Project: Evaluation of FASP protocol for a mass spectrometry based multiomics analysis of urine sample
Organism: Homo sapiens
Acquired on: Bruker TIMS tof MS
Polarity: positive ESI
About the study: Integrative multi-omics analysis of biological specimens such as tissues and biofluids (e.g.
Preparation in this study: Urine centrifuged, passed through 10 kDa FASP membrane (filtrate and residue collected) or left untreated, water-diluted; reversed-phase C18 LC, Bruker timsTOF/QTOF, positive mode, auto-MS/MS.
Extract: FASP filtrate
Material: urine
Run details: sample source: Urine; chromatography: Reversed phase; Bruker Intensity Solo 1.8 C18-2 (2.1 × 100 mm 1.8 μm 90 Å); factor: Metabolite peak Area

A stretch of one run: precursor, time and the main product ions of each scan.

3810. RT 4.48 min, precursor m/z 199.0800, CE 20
43.0536 53% / 43.6508 15% / 53.0378 100% / 56.5594 53% / 57.0330 45% / 57.0690 92% / 68.0498 75% / 70.0653 57% / 70.6474 17% / 84.0563 75% / 109.0753 57% / 111.0424 80% / 117.0562 62% / 152.0735 70% / 156.0617 73% / 169.1210 88% / 171.0875 72% / 182.1525 52%

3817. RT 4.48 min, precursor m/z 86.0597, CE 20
41.9949 4% / 42.4525 4% / 44.0127 100% / 44.8637 4% / 53.0012 36% / 56.0475 18% / 59.3894 4% / 69.0336 15% / 69.0560 4% / 74.7728 4% / 75.7737 4% / 84.0320 4% / 86.0596 28%

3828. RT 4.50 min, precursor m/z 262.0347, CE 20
43.0178 3% / 53.0377 4% / 59.0485 4% / 59.0725 3% / 60.0799 14% / 85.0277 24% / 91.0524 25% / 100.0458 4% / 119.0479 24% / 123.0433 6% / 136.0740 100% / 137.0780 5% / 145.0480 4% / 147.0414 4% / 165.0531 7% / 216.0298 77% / 217.0342 8% / 226.9981 4%

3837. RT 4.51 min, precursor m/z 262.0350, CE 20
42.0334 5% / 43.0175 5% / 53.0381 9% / 55.0542 7% / 58.0647 3% / 59.0485 12% / 60.0807 15% / 85.0279 30% / 91.0535 19% / 107.0468 5% / 118.0642 4% / 119.0487 15% / 123.0426 10% / 136.0739 100% / 137.0761 8% / 144.1006 3% / 145.0470 7% / 147.0424 7% / 165.0530 4% / 216.0302 65% / 217.0336 7% / 218.0262 3%

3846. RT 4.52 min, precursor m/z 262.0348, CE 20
43.0174 10% / 50.0146 4% / 55.0539 10% / 56.0480 4% / 59.0491 13% / 60.0798 18% / 65.0370 6% / 67.0534 4% / 76.0210 4% / 85.0273 33% / 86.0299 7% / 91.0530 35% / 119.0481 21% / 123.0425 10% / 127.0190 6% / 136.0740 100% / 145.0473 5% / 147.0425 5% / 159.0639 6% / 165.0524 6% / 202.9982 7% / 216.0300 68%

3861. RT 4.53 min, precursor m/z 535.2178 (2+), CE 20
51.0592 53% / 70.0642 59% / 91.0362 51% / 116.0700 53% / 136.0603 81% / 136.0745 49% / 138.0540 65% / 139.0827 56% / 182.0760 86% / 211.1036 52% / 223.1279 52% / 262.0352 73% / 272.1190 48% / 300.1158 63% / 307.0414 48% / 373.1656 95% / 427.1731 48% / 454.1912 63% / 492.8767 67% / 536.7441 64% / 630.2625 77% / 745.3279 100%

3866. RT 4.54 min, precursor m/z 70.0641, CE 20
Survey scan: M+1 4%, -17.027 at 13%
42.0334 65% / 43.0412 72% / 43.0527 69% / 44.6533 14% / 46.5982 14% / 47.8424 14% / 48.1124 14% / 54.4447 14% / 55.5392 14% / 55.8394 14% / 70.0664 100%

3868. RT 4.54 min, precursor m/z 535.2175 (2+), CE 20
43.0175 52% / 72.0726 36% / 105.0554 48% / 115.0653 46% / 116.0700 97% / 121.0244 38% / 141.0660 43% / 153.0652 37% / 180.1020 44% / 185.0912 95% / 189.0859 34% / 204.0991 45% / 213.1089 35% / 227.0971 50% / 243.6144 76% / 269.1215 40% / 307.1338 36% / 373.1669 100% / 374.1707 46% / 445.2026 38% / 535.2118 44% / 745.3255 81%

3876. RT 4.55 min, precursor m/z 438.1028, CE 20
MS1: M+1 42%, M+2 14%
42.0327 8% / 45.0452 8% / 114.0650 100% / 115.0673 19% / 129.0108 8% / 130.0485 7% / 133.0492 9% / 136.0598 8% / 140.0690 13% / 141.0166 7% / 154.0960 9% / 167.0342 10% / 203.0453 7% / 203.1261 12% / 257.1139 7% / 263.0836 10% / 263.1046 7% / 274.0899 7% / 295.1155 7% / 420.1906 7% / 421.1802 7% / 438.1027 13%

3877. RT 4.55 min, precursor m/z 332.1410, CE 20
43.0535 57% / 44.9787 20% / 57.0446 24% / 60.0463 20% / 70.0652 100% / 71.0685 22% / 85.0303 26% / 85.1017 24% / 116.0696 61% / 117.0021 21% / 121.0281 20% / 123.0540 19% / 142.0604 28% / 173.1272 24% / 183.0467 22% / 183.0858 35% / 189.0871 36% / 202.0362 24% / 217.0777 21% / 241.1187 36% / 242.1195 21% / 314.0606 37%

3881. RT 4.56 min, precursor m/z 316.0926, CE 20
67.0401 93% / 70.0260 31% / 70.0648 58% / 84.0794 33% / 94.0262 28% / 96.0794 24% / 98.0589 33% / 100.0208 44% / 113.9754 23% / 122.0216 41% / 181.0589 23% / 185.0551 23% / 196.0562 23% / 200.0710 22% / 200.1131 44% / 201.0973 31% / 203.0460 100% / 213.0661 72% / 218.1183 28% / 251.0958 21% / 272.2326 25% / 298.1477 79%

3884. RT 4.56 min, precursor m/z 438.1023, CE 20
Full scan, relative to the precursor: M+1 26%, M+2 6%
107.0672 14% / 114.0643 100% / 116.0695 18% / 123.0780 12% / 126.0526 16% / 128.0284 26% / 136.0616 20% / 137.0565 22% / 168.0109 13% / 217.0318 15% / 223.0067 17% / 240.1015 12% / 254.9586 12% / 261.0510 18% / 274.0901 13% / 297.0517 19% / 307.1420 13% / 315.0573 12% / 347.0622 15% / 420.0887 11% / 423.1632 11% / 438.1022 30%

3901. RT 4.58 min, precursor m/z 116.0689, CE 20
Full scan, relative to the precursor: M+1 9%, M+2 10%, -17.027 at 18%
59.0942 90% / 61.5588 100% / 71.3420 90% / 79.6193 90% / 79.8467 90% / 80.4856 90% / 87.3227 90% / 88.5637 90% / 100.4387 90% / 104.2547 90% / 104.3285 90% / 105.0087 90% / 108.3741 90% / 111.5317 90%

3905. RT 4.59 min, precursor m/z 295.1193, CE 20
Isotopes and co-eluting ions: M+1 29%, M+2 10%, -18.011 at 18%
55.0411 54% / 55.0540 88% / 57.0332 50% / 70.0622 51% / 70.0784 46% / 84.0783 71% / 97.0638 55% / 100.0737 50% / 123.0784 60% / 138.0529 72% / 145.0760 45% / 152.9799 52% / 162.0997 58% / 187.0965 45% / 201.1131 57% / 202.1183 60% / 203.1277 63% / 208.1885 48% / 217.1046 50% / 218.1093 44% / 231.1207 43% / 232.0878 100%

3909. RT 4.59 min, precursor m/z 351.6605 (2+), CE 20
53.0377 43% / 57.0528 100% / 60.0453 45% / 61.0100 66% / 69.0706 57% / 82.0695 44% / 83.0450 53% / 84.0810 60% / 119.0834 45% / 129.1052 58% / 148.0586 71% / 153.0635 55% / 157.0721 55% / 176.0681 53% / 178.0815 47% / 207.0852 76% / 220.1154 46% / 227.0661 45% / 232.0818 47% / 257.5784 58% / 284.6240 46% / 307.0411 54%

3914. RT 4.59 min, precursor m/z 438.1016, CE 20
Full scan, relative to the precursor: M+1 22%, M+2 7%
42.0337 12% / 56.0526 5% / 114.0648 100% / 115.0665 4% / 121.0401 4% / 134.0046 6% / 151.0055 5% / 157.0855 5% / 169.1047 5% / 183.0777 4% / 195.0207 4% / 204.0829 6% / 207.1096 4% / 217.1145 4% / 243.1117 5% / 246.0540 4% / 262.0367 5% / 263.1119 4% / 325.0479 4% / 326.1846 4% / 428.3692 4% / 438.1021 8%

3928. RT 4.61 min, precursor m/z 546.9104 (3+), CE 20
43.0539 61% / 61.0281 94% / 85.0269 81% / 111.0622 54% / 115.0381 50% / 140.0886 56% / 145.0958 57% / 171.0755 100% / 212.0997 68% / 228.1673 53% / 343.0659 54% / 427.2077 80% / 495.2607 48% / 495.7642 58% / 495.7877 86% / 496.2610 65% / 567.7811 57% / 576.7861 61% / 651.8033 54% / 657.3171 49% / 738.3263 55% / 738.8364 50%

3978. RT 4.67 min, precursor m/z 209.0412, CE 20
41.0387 71% / 42.0329 53% / 43.0175 75% / 44.0121 36% / 44.0495 65% / 50.0156 69% / 51.0221 93% / 54.0341 43% / 55.0532 39% / 61.7255 100% / 65.0384 76% / 93.0558 32% / 121.0400 53% / 125.0201 46% / 144.0452 47% / 148.0401 57% / 148.0724 67% / 151.0861 78% / 151.1428 40% / 160.0608 81% / 183.0744 50% / 192.1038 47%

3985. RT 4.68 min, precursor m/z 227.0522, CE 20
41.0381 45% / 43.0175 58% / 44.0494 100% / 45.0331 62% / 46.0641 89% / 55.0564 35% / 56.0489 75% / 61.0628 34% / 63.0212 79% / 70.0283 45% / 82.0637 31% / 84.0827 41% / 84.0990 12% / 113.0331 90% / 117.0564 65% / 142.0842 49% / 148.0975 53% / 164.1220 58% / 180.0555 47% / 193.0465 43% / 208.1126 48% / 208.1292 35%

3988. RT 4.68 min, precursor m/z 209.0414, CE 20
43.0539 89% / 43.4599 14% / 45.0325 59% / 45.0409 100% / 51.0212 88% / 77.2889 14% / 81.0437 66% / 82.5746 14% / 93.4694 14% / 93.6214 14% / 110.0578 77% / 120.3405 14% / 133.0730 63% / 133.6120 14% / 135.3618 14% / 149.1281 14% / 150.0569 77% / 159.4465 14% / 179.9612 14% / 191.1165 88% / 194.3388 14% / 201.8241 14%

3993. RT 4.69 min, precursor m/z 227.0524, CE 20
43.0168 85% / 44.0496 100% / 46.0366 47% / 53.0390 55% / 55.0542 80% / 56.0486 63% / 60.0783 52% / 70.0278 66% / 70.0626 68% / 73.0273 30% / 75.0271 39% / 79.0535 24% / 81.0534 45% / 84.0797 43% / 113.0378 50% / 117.0303 36% / 119.0838 27% / 142.0863 48% / 148.0375 27% / 156.0749 34% / 182.0629 24% / 200.0904 26%

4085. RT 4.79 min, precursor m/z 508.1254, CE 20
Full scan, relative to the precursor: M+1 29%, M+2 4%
140.0435 11% / 150.0533 25% / 166.0222 5% / 183.0489 100% / 184.0516 5% / 326.0829 31% / 327.0862 4%

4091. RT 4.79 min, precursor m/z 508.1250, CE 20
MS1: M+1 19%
140.0433 6% / 150.0533 21% / 183.0494 100% / 184.0525 6% / 326.0836 26% / 327.0862 6%

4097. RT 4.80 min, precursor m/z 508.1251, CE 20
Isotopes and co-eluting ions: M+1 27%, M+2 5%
140.0439 7% / 150.0526 29% / 166.0219 5% / 183.0490 100% / 184.0509 4% / 326.0831 22% / 327.0865 5%

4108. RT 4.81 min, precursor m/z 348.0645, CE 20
53.0012 49% / 57.0331 44% / 58.0645 42% / 70.0644 59% / 110.0674 54% / 117.0559 58% / 127.0368 38% / 127.0521 41% / 130.0476 100% / 131.0576 48% / 139.0361 54% / 152.0692 40% / 156.0746 41% / 165.0384 36% / 168.9225 40% / 172.0338 35% / 174.1433 56% / 183.0502 68% / 197.0894 40% / 203.0624 47% / 231.0611 48% / 233.1119 43%

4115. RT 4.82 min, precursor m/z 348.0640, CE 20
59.0726 97% / 70.0284 81% / 74.0585 42% / 84.0798 37% / 87.0541 44% / 114.0622 45% / 118.0839 43% / 123.0414 81% / 136.0591 37% / 145.0636 40% / 157.0576 34% / 169.0584 34% / 172.0359 34% / 174.1455 72% / 185.0273 30% / 185.0523 100% / 188.1442 34% / 203.0612 33% / 204.0704 31% / 214.0936 32% / 216.0987 35% / 235.0936 40%

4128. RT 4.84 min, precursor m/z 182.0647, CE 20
42.0212 26% / 42.0332 100% / 43.0287 84% / 53.0136 12% / 55.0536 9% / 66.0473 10% / 68.0234 26% / 69.0066 13% / 69.0314 12% / 69.0444 20% / 70.0182 10% / 94.4885 8% / 95.0637 7% / 112.0495 7% / 121.0754 27% / 135.0894 16% / 140.0443 36% / 153.0501 8% / 165.0367 18% / 166.0224 33% / 167.0424 52% / 182.0651 75%

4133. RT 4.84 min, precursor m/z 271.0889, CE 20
41.0388 12% / 42.0341 11% / 43.0173 29% / 43.0282 7% / 45.0339 8% / 55.0171 38% / 55.0541 6% / 56.0490 10% / 57.0334 43% / 61.0267 7% / 69.0330 16% / 71.0115 9% / 72.0795 22% / 73.0281 11% / 85.0291 6% / 115.0383 6% / 122.0208 27% / 123.0262 9% / 127.0476 10% / 137.0661 10% / 139.0477 100% / 196.5475 6%

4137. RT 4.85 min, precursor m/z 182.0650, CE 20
40.0184 10% / 41.0130 13% / 42.0339 85% / 43.0283 17% / 45.0335 15% / 53.0379 10% / 54.0213 12% / 55.0544 9% / 65.0374 15% / 67.0286 10% / 68.0232 23% / 70.0162 15% / 84.0434 13% / 107.0581 9% / 109.0521 9% / 135.0530 12% / 136.0761 8% / 140.0433 26% / 140.0574 13% / 165.0397 26% / 167.0427 100% / 182.0659 89%

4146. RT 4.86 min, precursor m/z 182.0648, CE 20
42.0331 64% / 43.0209 22% / 43.0281 25% / 44.0131 19% / 67.0281 10% / 69.9927 8% / 72.0539 8% / 81.0113 7% / 83.0598 8% / 93.0583 11% / 95.0607 8% / 103.0272 8% / 109.0491 15% / 111.0644 9% / 112.0482 10% / 112.0633 11% / 152.0678 9% / 154.0712 15% / 165.0382 51% / 167.0421 54% / 168.0441 10% / 182.0653 100%

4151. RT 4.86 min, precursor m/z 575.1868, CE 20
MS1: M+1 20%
110.0345 4% / 135.0284 14% / 136.0390 5% / 139.0473 3% / 152.0549 100% / 153.0516 5% / 167.0325 7% / 169.0967 4% / 178.1130 3% / 235.0606 3% / 245.1460 6% / 271.0888 6% / 274.0874 9% / 305.1021 4% / 342.1611 3%

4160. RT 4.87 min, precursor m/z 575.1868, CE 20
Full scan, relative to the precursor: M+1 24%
125.0708 4% / 129.1013 3% / 135.0283 5% / 152.0549 100% / 153.0563 6% / 182.0639 4% / 575.1872 5%

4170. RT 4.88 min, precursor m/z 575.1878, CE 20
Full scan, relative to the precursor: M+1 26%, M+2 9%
123.8312 4% / 135.0283 5% / 143.0132 4% / 150.0533 3% / 152.0541 100% / 153.0577 7% / 166.0509 3% / 169.0173 3% / 229.1414 3% / 240.1597 3% / 245.1451 4% / 251.0196 4% / 291.0947 6% / 356.0099 4% / 469.2303 3%

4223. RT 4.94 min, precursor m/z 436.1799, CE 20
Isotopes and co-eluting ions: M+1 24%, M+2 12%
55.0168 58% / 74.0042 96% / 85.0261 54% / 88.0218 39% / 110.0690 42% / 127.0471 48% / 127.0866 49% / 141.0206 43% / 146.0264 69% / 156.1125 44% / 167.0563 100% / 229.1201 51% / 231.1110 51% / 237.1190 61% / 246.1418 83% / 252.1304 59% / 261.0814 49% / 271.0331 51% / 289.1092 56% / 310.1148 64% / 356.1197 55% / 436.1790 58%

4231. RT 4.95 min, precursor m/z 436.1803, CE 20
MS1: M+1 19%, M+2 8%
42.0344 62% / 45.0354 80% / 55.0182 60% / 97.0404 52% / 120.0106 75% / 127.0488 55% / 157.0594 57% / 169.0582 83% / 173.0376 70% / 191.0461 90% / 204.0885 63% / 232.0702 57% / 252.1314 80% / 288.0587 64% / 298.1404 53% / 305.0874 84% / 306.0707 67% / 356.1188 82% / 419.1523 100% / 420.1620 69% / 421.1552 72% / 436.1831 57%

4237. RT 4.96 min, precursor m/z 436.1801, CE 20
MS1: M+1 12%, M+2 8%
70.0278 46% / 71.0119 28% / 72.0407 27% / 97.0390 62% / 100.0204 58% / 127.0472 64% / 132.0085 26% / 141.0994 35% / 166.0852 45% / 167.0528 26% / 181.0418 28% / 191.0471 52% / 199.0166 28% / 206.0777 28% / 246.1456 36% / 252.1284 26% / 260.0561 27% / 285.9938 28% / 419.1496 27% / 419.1704 31% / 420.0876 28% / 436.1790 100%

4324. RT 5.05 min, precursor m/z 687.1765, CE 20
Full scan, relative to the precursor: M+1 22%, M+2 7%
167.0536 7% / 189.0362 100% / 190.0379 16% / 355.0827 68% / 356.0842 12% / 367.1465 7%

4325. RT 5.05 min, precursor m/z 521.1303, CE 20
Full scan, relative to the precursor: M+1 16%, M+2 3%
44.0513 56% / 111.0726 27% / 120.0786 100% / 148.0376 35% / 154.0721 45% / 155.0456 25% / 167.0550 23% / 188.0268 92% / 188.0644 60% / 204.0860 25% / 206.0801 31% / 227.1252 48% / 234.1042 24% / 240.0138 23% / 247.1292 24% / 266.0468 27% / 348.0618 40% / 356.0938 53% / 363.0871 43% / 403.0618 23% / 434.2240 51% / 504.1717 23%

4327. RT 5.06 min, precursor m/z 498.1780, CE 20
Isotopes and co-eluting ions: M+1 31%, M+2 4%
113.0590 16% / 120.0803 18% / 125.0689 24% / 130.0496 25% / 139.9777 20% / 149.0413 21% / 149.0557 21% / 159.0255 17% / 159.0914 16% / 167.0555 100% / 172.0792 18% / 183.0467 21% / 199.0801 20% / 206.0795 18% / 218.9950 18% / 223.0727 16% / 231.0694 14% / 239.0968 19% / 247.1025 25% / 304.1339 15% / 313.0661 17% / 324.1376 17%

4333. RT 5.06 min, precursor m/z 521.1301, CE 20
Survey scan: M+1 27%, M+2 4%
116.0788 67% / 120.0531 32% / 120.0784 100% / 135.0651 35% / 149.0436 36% / 166.0712 53% / 166.0835 50% / 167.0578 64% / 181.0716 29% / 189.0305 37% / 209.0440 41% / 219.0944 21% / 219.1227 28% / 228.1092 27% / 252.1304 22% / 256.0520 26% / 269.1237 31% / 291.0526 36% / 298.1118 57% / 367.1483 26% / 373.0497 44% / 458.1322 38%

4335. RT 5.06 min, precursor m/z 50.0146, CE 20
49.0067 9% / 50.0148 100%

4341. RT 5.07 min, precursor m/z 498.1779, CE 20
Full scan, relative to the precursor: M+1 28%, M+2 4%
114.0644 39% / 120.0786 43% / 136.0591 39% / 143.0248 43% / 155.0685 53% / 159.0635 62% / 166.0834 40% / 167.0538 77% / 182.0763 48% / 185.0887 54% / 195.1300 52% / 197.0897 66% / 198.0750 45% / 203.0792 46% / 233.1529 38% / 242.0420 46% / 252.0311 100% / 272.1569 59% / 275.1159 74% / 298.1088 44% / 322.1377 39% / 335.0950 51%

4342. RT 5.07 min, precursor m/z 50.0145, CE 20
49.0061 6% / 50.0146 100% / 50.4753 2%

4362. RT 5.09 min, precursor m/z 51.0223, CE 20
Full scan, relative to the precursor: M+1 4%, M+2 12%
41.0018 35% / 51.0214 100%

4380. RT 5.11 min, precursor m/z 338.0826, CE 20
43.0167 3% / 45.0340 3% / 114.0910 4% / 116.0465 7% / 122.0578 8% / 144.0425 53% / 150.0528 15% / 162.0530 100% / 163.0577 6% / 338.0824 9%

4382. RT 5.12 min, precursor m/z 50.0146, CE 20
50.0149 100%

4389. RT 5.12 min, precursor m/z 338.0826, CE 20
44.0486 3% / 120.0786 4% / 144.0425 59% / 145.0450 4% / 150.0534 14% / 162.0531 100% / 163.0552 12% / 338.0846 7%

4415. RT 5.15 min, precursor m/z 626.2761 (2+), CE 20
70.0300 14% / 70.0629 37% / 100.0781 11% / 151.0587 33% / 166.0708 15% / 169.0313 12% / 197.0412 12% / 201.1187 14% / 343.0976 14% / 371.1584 18% / 383.1891 20% / 413.1137 19% / 466.1971 15% / 485.2198 11% / 553.2589 15% / 569.2460 16% / 590.7526 16% / 618.2712 12% / 626.2762 100% / 671.3041 16% / 700.3034 18% / 757.8531 12%

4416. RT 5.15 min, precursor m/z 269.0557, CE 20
41.0380 9% / 42.0331 5% / 43.0167 5% / 53.0384 8% / 55.0532 20% / 65.0374 6% / 69.0323 5% / 69.0438 5% / 73.0256 5% / 75.9528 5% / 97.0094 14% / 124.0206 9% / 164.0681 5% / 180.0101 100% / 181.0114 7% / 182.0240 11% / 207.0579 12% / 211.1056 16% / 212.1057 5% / 223.1028 6% / 224.0801 5% / 269.0573 6%

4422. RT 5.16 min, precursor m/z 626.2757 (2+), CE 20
44.0489 11% / 70.0649 15% / 117.0712 7% / 121.0813 8% / 130.0462 9% / 151.0595 34% / 152.0579 8% / 166.0693 18% / 171.0758 11% / 173.0557 8% / 183.0659 8% / 280.0889 7% / 286.1389 10% / 313.1884 10% / 383.1881 11% / 439.6855 9% / 469.2028 9% / 485.2044 7% / 512.0731 8% / 540.7386 8% / 626.2741 100% / 699.3074 9%

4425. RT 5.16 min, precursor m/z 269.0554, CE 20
41.0460 4% / 45.0327 10% / 46.0647 5% / 53.0377 5% / 55.0295 3% / 56.0486 11% / 58.9948 5% / 71.0488 3% / 80.0479 4% / 97.0092 7% / 119.0337 4% / 124.0198 18% / 125.0047 6% / 136.0374 3% / 148.0376 9% / 152.0138 13% / 180.0093 100% / 181.0127 9% / 211.1050 7% / 251.0465 4%

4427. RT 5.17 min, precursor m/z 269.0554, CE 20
43.0175 7% / 43.0542 4% / 44.9782 5% / 45.0326 5% / 53.0425 4% / 55.0530 6% / 58.9947 4% / 59.0484 4% / 73.0279 7% / 74.0045 4% / 81.0322 4% / 82.0633 4% / 97.0092 9% / 124.0200 10% / 136.0410 5% / 152.0139 13% / 180.0094 100% / 181.0132 6% / 182.0041 3% / 211.1057 7% / 251.0444 4% / 269.0530 4%

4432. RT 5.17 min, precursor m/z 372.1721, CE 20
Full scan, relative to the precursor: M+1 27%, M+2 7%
44.0487 4% / 52.0195 5% / 54.0330 4% / 86.0947 5% / 95.0594 24% / 110.0690 5% / 112.0860 20% / 115.0851 4% / 118.0636 4% / 121.0735 5% / 134.0429 4% / 151.1079 4% / 167.0513 4% / 178.0843 11% / 178.1340 8% / 194.0976 4% / 196.1422 100% / 197.0655 4% / 197.1462 13% / 203.1024 4% / 281.0627 4% / 293.0906 5%

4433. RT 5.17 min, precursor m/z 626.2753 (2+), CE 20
151.0593 11% / 166.0707 26% / 171.0734 13% / 263.1138 6% / 298.1069 10% / 319.0256 8% / 322.1068 6% / 341.1382 6% / 344.1440 7% / 383.1862 10% / 435.6871 7% / 485.2435 7% / 540.7318 10% / 553.2526 8% / 554.2570 7% / 568.7443 6% / 570.2486 6% / 626.2753 100% / 627.7812 8% / 699.2930 9% / 799.3325 6% / 1136.4791 15%

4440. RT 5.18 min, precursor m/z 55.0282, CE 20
55.0278 100%

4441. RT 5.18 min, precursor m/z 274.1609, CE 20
43.0173 76% / 44.0494 41% / 45.0321 26% / 51.0225 25% / 55.0561 25% / 58.9962 29% / 60.0793 100% / 70.0650 87% / 83.0477 31% / 84.0426 53% / 85.0265 74% / 100.0744 48% / 113.0587 69% / 114.0620 24% / 127.9804 29% / 132.0670 27% / 178.1040 23% / 186.0415 24% / 212.0699 25% / 216.1107 30% / 221.0227 27% / 274.1608 46%

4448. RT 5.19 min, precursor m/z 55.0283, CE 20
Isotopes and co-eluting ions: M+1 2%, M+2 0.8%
55.0279 100%

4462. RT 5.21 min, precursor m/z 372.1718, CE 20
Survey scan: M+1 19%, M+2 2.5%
57.0689 4% / 95.0596 8% / 112.0855 16% / 178.1316 5% / 196.1417 100% / 197.1457 10%

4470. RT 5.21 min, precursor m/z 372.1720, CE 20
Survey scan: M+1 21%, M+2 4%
95.0577 4% / 112.0855 17% / 178.1312 8% / 196.1411 100% / 197.1440 9% / 372.1712 5%

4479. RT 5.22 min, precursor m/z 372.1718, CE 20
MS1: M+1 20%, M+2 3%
95.0592 10% / 112.0854 21% / 178.1308 8% / 196.1416 100% / 197.1458 10%

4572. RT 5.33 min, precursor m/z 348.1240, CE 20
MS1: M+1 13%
122.0332 7% / 137.0576 100% / 138.0609 10%

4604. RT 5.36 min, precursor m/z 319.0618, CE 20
41.0383 13% / 43.0167 6% / 43.0536 4% / 44.0488 5% / 45.0327 13% / 55.0162 7% / 55.0544 5% / 60.0793 4% / 69.0333 6% / 69.0707 5% / 72.0525 5% / 73.0276 10% / 84.0775 4% / 100.0756 4% / 113.0204 5% / 132.0796 4% / 143.0323 100% / 158.0554 4% / 169.0045 4% / 211.0849 10% / 223.0838 4% / 301.1154 11%

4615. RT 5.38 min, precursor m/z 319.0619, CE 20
41.0370 3% / 43.0171 10% / 45.0326 4% / 55.0178 5% / 85.0276 6% / 100.0742 7% / 143.0320 100% / 211.0866 4% / 301.1160 3%
